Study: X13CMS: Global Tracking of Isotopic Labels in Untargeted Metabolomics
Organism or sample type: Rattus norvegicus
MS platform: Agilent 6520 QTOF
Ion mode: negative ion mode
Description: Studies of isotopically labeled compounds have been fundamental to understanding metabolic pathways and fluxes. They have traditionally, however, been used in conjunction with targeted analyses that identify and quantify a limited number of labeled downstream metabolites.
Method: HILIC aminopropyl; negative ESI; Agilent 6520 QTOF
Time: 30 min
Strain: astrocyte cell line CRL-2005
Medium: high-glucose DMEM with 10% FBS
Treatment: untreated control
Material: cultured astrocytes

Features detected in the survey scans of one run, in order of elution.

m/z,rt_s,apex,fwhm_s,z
100.987,18,2.9e3,29,-
141.014,27,3.8e3,7,-
263.052,27,3.0e3,23,-
244.984,30,3.5e3,82,-
276.094,38,3.5e3,34,-
248.062,39,2.7e3,43,-
263.052,40,2.6e3,13,-
365.125,43,3.0e3,78,-
100.986,44,2.7e3,9,-
195.040,54,3.1e3,8,-
100.987,59,2.8e3,11,-
255.024,59,2.8e3,31,-
263.053,60,2.5e3,15,-
234.921,61,2.5e3,61,-
141.014,62,4.1e3,34,-
132.013,62,2.7e3,43,-
330.994,66,2.6e3,79,-
195.042,68,3.3e3,37,-
239.072,70,2.6e3,68,-
255.022,70,2.6e3,19,-
276.093,71,3.4e3,56,-
140.985,72,3.3e3,51,-
242.050,78,2.4e3,12,-
277.118,81,3.2e3,19,-
353.131,81,2.6e3,10,-
141.013,84,3.6e3,14,-
797.105,88,3.1e3,7,-
738.294,89,8.5e3,4,-
564.339,89,7.7e3,8,1
1083.419,89,4.5e3,8,1
672.265,89,4.1e3,8,-
809.249,89,3.9e3,8,1
557.102,89,3.2e3,7,-
713.122,89,3.0e3,5,-
739.307,89,2.7e3,4,-
653.294,90,1.0e4,9,1
580.332,90,1.0e4,7,1
675.276,90,6.3e3,7,-
891.520,90,5.8e3,8,1
596.326,90,4.7e3,8,1
